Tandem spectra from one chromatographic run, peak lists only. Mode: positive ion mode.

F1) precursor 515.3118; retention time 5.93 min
104.107 29
146.981 13
313.272 14
459.246 100
460.250 9
478.327 3

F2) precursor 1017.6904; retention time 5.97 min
104.105 25
184.073 100
185.077 7
459.252 13
460.253 7
478.289 3
485.244 4
496.337 37
497.344 12
498.343 3
518.231 4
518.318 30
519.248 4
519.323 14
520.330 3
522.281 3
522.353 19
523.330 7
523.364 6
524.366 3
544.338 13
545.339 4
1017.695 4

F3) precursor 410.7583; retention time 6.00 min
107.089 7
114.069 10
121.095 6
124.997 11
126.022 20
131.082 6
133.100 10
141.070 7
145.103 6
147.115 18
149.098 10
159.116 10
161.096 6
161.137 6
163.010 8
171.002 9
173.130 9
175.149 10
184.070 20
187.147 12
189.015 21
189.170 10
201.159 5
202.160 7
267.213 14
285.222 12
286.233 8
301.142 72
302.147 8
331.213 8
343.157 19
343.193 100
344.196 10
353.241 6
361.206 41
362.208 13

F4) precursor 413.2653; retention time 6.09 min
95.089 8
110.973 9
124.999 20
145.095 10
159.111 9
161.095 8
163.017 35
164.009 11
169.108 13
171.006 14
171.110 10
181.021 9
183.110 8
184.077 31
186.140 9
189.014 52
190.018 10
197.133 9
201.042 9
203.147 9
216.980 22
241.107 9
267.161 12
301.140 100
302.130 9
321.258 12
331.212 17
341.190 14
343.198 91
344.201 46
361.204 47
362.179 13
362.208 15
363.207 17
379.293 30
413.263 84

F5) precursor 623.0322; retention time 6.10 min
125.989 5
184.072 48
185.952 3
204.961 4
246.924 4
269.935 5
287.951 3
289.946 16
290.933 5
291.937 6
311.947 6
329.940 4
331.956 15
333.945 4
351.959 9
352.948 4
353.963 5
354.942 5
373.968 4
391.977 6
393.972 22
413.973 18
415.975 19
416.973 3
455.984 24
457.969 7
475.989 23
477.900 4
477.986 37
478.993 10
540.006 100
540.952 4
541.008 14
558.020 39
559.020 8
623.037 91

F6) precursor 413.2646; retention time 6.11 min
123.045 6
124.993 11
145.104 7
147.116 14
163.018 22
163.101 6
184.072 32
186.078 6
189.015 48
198.966 6
199.113 6
202.020 7
211.162 6
213.167 11
216.977 10
223.131 8
231.048 6
239.179 6
241.069 7
277.072 6
301.140 65
302.132 11
302.156 12
331.223 6
332.224 6
337.203 10
339.273 7
343.197 77
344.196 31
347.190 10
354.190 6
361.166 13
361.206 25
362.202 13
379.294 9
413.266 100

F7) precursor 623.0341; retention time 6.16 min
125.991 3
184.068 28
245.936 5
269.931 4
287.946 4
289.945 5
290.929 6
308.939 3
309.947 5
329.959 5
331.954 16
333.950 6
351.965 12
352.942 4
353.942 5
373.966 5
393.970 24
394.974 4
395.965 3
413.968 10
415.971 14
416.957 5
455.985 15
457.986 8
475.990 17
476.986 3
477.989 34
478.986 3
539.904 5
540.007 82
541.013 10
557.912 3
558.019 31
559.027 5
602.018 4
623.033 100

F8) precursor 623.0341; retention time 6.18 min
125.990 6
184.071 19
208.965 3
245.934 5
247.928 3
269.931 4
274.931 5
289.940 5
290.929 6
291.941 8
309.958 3
311.950 4
329.960 4
331.949 12
333.943 5
351.959 9
353.962 6
354.929 3
373.963 3
393.970 29
413.976 14
414.979 4
415.971 17
416.969 3
455.986 19
457.981 7
475.992 22
477.877 4
477.991 34
478.972 6
540.004 100
541.014 14
558.018 26
558.998 4
559.035 5
623.033 80

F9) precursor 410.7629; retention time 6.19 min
125.006 5
135.118 4
147.113 4
163.016 12
170.999 4
181.015 5
184.069 19
189.015 15
189.166 4
225.107 3
240.077 3
301.139 40
302.132 4
302.155 6
313.208 4
319.194 4
331.215 10
332.189 3
337.216 4
341.173 5
343.193 100
344.196 16
345.194 5
347.177 6
361.205 39
362.195 11
363.219 3
384.222 3
408.216 17
409.217 14

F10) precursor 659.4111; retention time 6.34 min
184.072 5
217.031 6
465.369 6
483.379 100
484.383 33
485.383 5
659.410 11

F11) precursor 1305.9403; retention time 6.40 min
104.107 10
184.073 100
185.076 5
506.363 4
524.369 86
525.376 28
526.374 4
538.375 3
546.352 8
780.547 4
782.399 4
782.571 79
783.575 36
784.567 9
804.542 3
1305.942 38

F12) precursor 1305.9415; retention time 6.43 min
104.107 11
184.073 100
185.076 8
524.372 76
525.371 25
526.371 5
538.390 3
546.348 8
547.355 4
782.421 3
782.571 68
783.575 34
784.569 10
804.551 8
805.555 4
828.536 3
885.683 3
1305.938 23

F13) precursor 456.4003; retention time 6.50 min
107.087 6
110.070 4
123.119 6
125.000 8
126.014 10
144.101 17
145.107 8
145.126 3
148.003 3
151.144 5
177.153 3
184.071 21
191.108 3
207.144 4
207.213 3
215.165 3
221.228 3
240.092 3
260.091 3
277.159 4
291.206 4
301.135 7
313.259 5
313.301 7
343.189 7
361.227 4
395.312 3
397.257 5
397.330 25
398.325 7
399.324 4
413.155 4
413.266 16
414.269 6
454.373 3
456.402 100

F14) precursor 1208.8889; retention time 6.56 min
184.073 20
621.490 9
622.491 4
745.475 23
746.483 9
804.345 3
804.555 100
805.555 54
806.475 4
806.564 18
807.567 5

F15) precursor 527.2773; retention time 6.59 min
98.983 3
104.107 10
125.001 7
142.938 42
155.007 13
173.021 7
184.073 100
185.072 7
186.079 4
258.113 3
341.301 43
342.309 11
354.304 7
524.363 4

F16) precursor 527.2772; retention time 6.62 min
98.983 3
104.105 20
125.000 5
142.938 57
155.008 4
173.017 7
184.073 100
185.073 10
186.077 4
341.301 59
342.304 19
354.301 6
507.366 3
524.369 6
525.368 3

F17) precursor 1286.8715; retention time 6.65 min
184.073 16
621.475 9
622.489 4
745.407 4
745.477 12
746.457 7
779.566 3
782.568 5
803.518 3
804.550 100
805.418 4
805.561 43
806.555 13
828.561 3

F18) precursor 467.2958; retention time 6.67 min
95.092 5
119.079 6
120.992 5
141.022 5
143.091 5
145.099 8
157.014 9
163.004 13
170.102 5
174.083 5
181.006 7
184.028 6
184.072 31
185.081 7
198.969 6
199.022 100
200.028 19
201.165 11
217.030 5
240.044 7
284.191 5
291.262 6
294.313 8
376.247 5
428.222 5
467.295 22

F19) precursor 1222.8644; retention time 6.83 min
184.072 5
621.483 9
745.478 21
746.482 8
804.551 100
805.554 49
806.561 11

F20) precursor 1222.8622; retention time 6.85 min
184.072 4
621.482 7
622.486 4
745.475 24
746.485 10
804.550 100
805.554 48
806.558 13

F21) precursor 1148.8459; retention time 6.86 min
184.075 7
621.483 15
622.491 7
745.481 33
746.481 12
747.489 3
804.551 100
805.555 49
806.558 12
807.557 4

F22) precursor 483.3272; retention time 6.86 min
104.105 7
111.118 8
121.093 6
131.090 6
140.071 10
163.000 11
164.004 5
181.003 5
184.072 36
199.023 57
216.974 8
217.032 100
218.034 18
243.099 5
307.091 6
322.316 5
459.188 5
481.370 33
483.320 12

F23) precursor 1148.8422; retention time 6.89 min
146.983 4
184.071 9
621.484 17
622.478 6
623.488 3
745.384 4
745.473 31
746.476 14
747.483 5
804.555 100
805.416 5
805.555 49
806.563 12

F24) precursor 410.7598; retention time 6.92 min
121.098 4
124.996 6
133.104 3
151.020 3
163.014 19
171.006 7
172.118 6
184.041 6
184.072 32
185.066 4
189.014 21
189.159 4
190.173 3
203.039 3
216.982 4
218.196 4
222.091 4
229.064 4
229.194 4
260.253 4
264.267 5
301.142 41
331.213 6
337.186 4
343.121 6
343.193 100
344.194 37
345.197 5
347.176 3
351.259 4
361.122 6
361.204 53
362.199 6
363.211 4
365.193 4
384.218 5

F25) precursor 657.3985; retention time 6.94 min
125.996 8
145.099 8
184.043 9
184.073 100
185.079 11
189.166 7
197.997 8
199.018 31
217.032 41
243.168 10
244.186 7
257.175 9
287.195 12
291.133 8
295.187 8
301.090 14
313.210 50
314.217 9
316.073 15
329.248 17
381.275 50
382.267 8
383.313 8
431.317 7
447.320 7
447.367 13
448.374 10
449.292 9
449.339 29
450.342 12
463.356 68
464.349 17
481.366 53
482.371 13
489.242 18
490.244 8

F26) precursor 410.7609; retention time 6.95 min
95.085 5
107.086 3
110.947 3
137.076 4
149.132 3
163.015 15
171.009 4
181.031 4
184.075 34
185.078 7
189.018 8
211.063 3
216.981 5
224.107 4
229.025 3
301.137 29
302.140 4
313.274 5
331.217 7
343.194 100
344.142 3
344.196 19
345.205 3
347.088 4
348.172 4
361.122 4
361.203 50
362.211 9
363.205 4
365.170 3
384.228 3

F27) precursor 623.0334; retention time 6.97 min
184.074 31
204.976 8
269.937 8
274.934 6
289.946 13
290.005 5
290.931 4
309.954 4
311.938 5
329.948 5
331.955 16
333.947 6
349.959 6
351.963 8
352.943 6
353.955 11
354.941 5
391.979 4
393.971 25
395.964 6
413.973 10
415.923 5
415.977 9
455.979 26
456.986 5
457.968 6
475.927 4
475.986 28
477.991 46
478.954 9
478.998 8
540.002 100
541.003 12
558.017 39
559.009 6
623.031 93

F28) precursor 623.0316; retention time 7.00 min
135.119 5
149.127 4
184.073 27
185.076 5
212.913 4
269.935 4
274.934 5
287.945 7
289.939 9
290.931 6
292.925 4
329.950 5
331.950 13
332.943 5
333.948 5
336.957 4
351.960 8
353.941 6
371.974 5
391.976 4
393.971 23
411.983 5
413.975 14
415.970 10
455.983 19
457.984 4
475.991 25
476.986 4
477.904 4
477.989 41
478.983 7
540.006 100
541.003 14
558.016 28
559.006 4
623.032 95

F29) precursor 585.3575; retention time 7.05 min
144.056 3
184.044 4
184.073 24
200.029 4
246.169 3
264.263 4
343.201 3
409.326 100
410.325 23
411.334 3
585.352 16

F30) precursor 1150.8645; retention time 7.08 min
146.982 6
184.072 9
621.484 16
622.472 4
622.494 5
745.477 24
746.479 11
747.483 3
804.550 100
805.558 48
806.556 13
807.564 5

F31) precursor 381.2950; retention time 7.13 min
121.095 5
125.001 6
152.024 5
156.982 5
168.060 5
182.101 6
184.069 13
184.981 5
195.110 5
210.076 6
210.126 88
211.131 10
287.151 45
288.161 18
302.173 7
303.111 17
379.125 5
379.213 62
381.298 100

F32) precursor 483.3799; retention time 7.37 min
105.068 2
184.071 15
200.203 2
208.115 1
226.117 2
228.228 2
235.044 1
256.266 2
283.271 2
311.288 2
481.365 2
483.379 100

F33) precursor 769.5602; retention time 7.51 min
146.980 8
184.073 100
185.077 6
196.074 7
198.091 3
597.483 6
721.482 6
758.572 12
759.577 5

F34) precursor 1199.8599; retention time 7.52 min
184.073 100
185.075 5
597.482 4
721.472 13
722.485 6
758.567 28
759.567 13
780.550 81
781.559 39
782.566 23
783.571 10
804.561 4
805.564 4
830.569 6

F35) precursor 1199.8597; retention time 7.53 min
184.073 100
185.075 4
597.480 7
721.476 11
722.495 6
758.569 26
759.573 13
760.578 4
780.551 77
781.552 40
782.567 28
783.570 10
804.572 5
805.550 3
830.569 4

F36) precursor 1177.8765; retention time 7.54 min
184.073 100
185.077 6
758.568 36
759.574 17
760.578 6
780.552 9
781.546 6
804.549 4

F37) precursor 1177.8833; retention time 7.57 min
184.073 100
185.075 6
721.481 4
758.570 37
759.575 17
760.577 5
780.548 10
781.556 6
782.564 4
804.548 5

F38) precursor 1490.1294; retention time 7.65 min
184.072 100
185.077 5
731.605 22
732.555 29
733.547 9
734.553 6
758.568 47
759.572 19
760.568 8
780.532 5
781.554 3
941.645 4
1490.151 22

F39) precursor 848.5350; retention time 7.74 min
146.945 3
146.980 39
184.072 100
185.079 6
575.487 6
576.487 3
597.485 21
598.483 10
721.483 21
722.495 10
723.493 3
780.547 33
781.553 22
782.545 7

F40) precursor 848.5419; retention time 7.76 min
146.980 39
184.072 100
185.080 6
575.491 9
597.481 23
598.491 11
665.511 3
721.463 18
722.397 3
722.483 14
780.403 4
780.548 44
781.553 15
782.561 6

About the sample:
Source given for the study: animalia
Acquired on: maXis
Preparation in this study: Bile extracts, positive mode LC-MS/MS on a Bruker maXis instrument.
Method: positive mode LC-MS/MS, maXis
Material: bile
Data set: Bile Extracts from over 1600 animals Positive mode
